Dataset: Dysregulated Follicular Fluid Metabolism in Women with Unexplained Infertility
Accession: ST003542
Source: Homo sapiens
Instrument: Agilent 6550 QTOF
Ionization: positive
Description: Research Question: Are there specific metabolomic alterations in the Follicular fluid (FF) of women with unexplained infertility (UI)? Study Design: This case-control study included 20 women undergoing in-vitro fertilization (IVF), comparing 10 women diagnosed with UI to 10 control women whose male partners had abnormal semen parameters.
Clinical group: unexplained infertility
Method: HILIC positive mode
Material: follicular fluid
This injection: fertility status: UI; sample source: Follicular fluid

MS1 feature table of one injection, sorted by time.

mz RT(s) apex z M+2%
304.2967 56 5.9e4 1 -
332.3281 56 1.9e4 - -
326.3750 56 1.4e4 - -
338.3392 62 5.3e5 1 -
663.4482 62 7.9e4 1 12
540.5301 62 7.3e4 - -
678.4728 62 4.8e4 - -
722.4997 62 4.7e4 - -
634.4468 62 4.5e4 - -
590.4207 62 4.1e4 - -
766.5245 62 3.7e4 - -
685.4299 62 2.7e4 1 -
537.3893 62 1.9e4 - -
570.4519 62 1.5e4 - -
614.4779 62 1.4e4 - -
556.4362 62 1.3e4 1 -
512.4103 62 1.3e4 - -
600.4620 62 1.2e4 1 -
468.3846 62 1.2e4 - -
721.5067 62 1.0e4 - -
658.5035 62 9.7e3 - -
680.4771 62 9.1e3 - -
341.2617 62 8.6e3 - -
353.0560 62 8.5e3 - -
609.2782 65 1.1e7 1 10
667.2338 65 9.6e4 - -
631.2571 65 7.0e4 - -
442.3331 65 6.2e4 1 -
579.2649 65 5.1e4 1 -
447.2889 65 4.6e4 - -
376.3144 65 4.0e4 1 -
607.2596 65 3.6e4 - -
139.1215 65 3.4e4 - -
352.3173 65 3.1e4 - -
546.3944 65 3.0e4 - -
608.2655 65 2.9e4 - -
336.3224 65 2.8e4 - -
500.3745 65 2.7e4 - -
425.3060 65 2.4e4 - -
502.3689 65 2.0e4 - -
881.2354 65 1.8e4 - -
485.2850 65 1.5e4 - -
257.1984 65 1.2e4 - -
256.2607 65 1.0e4 - -
526.3570 65 9.6e3 - -
644.4879 65 9.5e3 - -
415.2085 68 3.2e6 1 3
316.2093 68 3.7e5 - -
302.3026 68 2.6e5 1 -
330.3337 68 2.2e5 1 -
389.2479 68 1.9e5 - -
150.1262 68 1.5e5 1 -
331.2063 68 1.1e5 1 -
472.2651 68 1.1e5 - -
358.3644 68 1.0e5 1 -
367.2655 68 8.3e4 - -
288.2868 68 7.1e4 1 -
228.2296 68 5.0e4 - -
309.2241 68 4.3e4 - -
555.3585 68 4.3e4 - -
148.1104 68 3.7e4 1 -
318.2971 68 3.1e4 1 -
258.2764 68 3.1e4 1 -
356.3484 68 2.7e4 - -
273.1649 68 2.6e4 - -
384.7685 68 2.5e4 - -
768.5300 68 2.3e4 - -
115.0526 68 2.2e4 - -
360.2344 68 1.8e4 - -
182.1880 68 1.7e4 - -
625.2695 68 1.7e4 1 -
529.3781 68 1.7e4 - -
286.3073 68 1.6e4 - -
117.0683 68 1.5e4 - -
272.2553 68 1.4e4 - -
122.0949 68 1.4e4 - -
244.2607 68 1.2e4 - -
392.3087 68 1.2e4 - -
295.2081 68 1.0e4 - -
608.3805 68 9.8e3 - -
390.2924 68 8.4e3 - -
437.1902 70 1.5e6 1 4
274.2720 70 8.2e5 1 -
119.0843 70 6.9e5 1 -
453.1645 70 6.2e5 1 9
130.1575 70 4.2e5 1 -
432.2349 70 3.7e5 1 4
459.2452 70 2.3e5 - -
516.2917 70 1.9e5 1 6
485.3544 70 1.8e5 1 5
217.1679 70 1.4e5 1 -
246.2402 70 1.1e5 - -
289.1596 70 1.1e5 1 -
473.2622 70 1.1e5 - -
530.3065 70 1.0e5 1 -
511.3132 70 8.9e4 1 -
303.1748 70 8.8e4 - -
230.2456 70 6.8e4 - -
474.2768 70 5.5e4 1 -
488.2962 70 5.4e4 - -
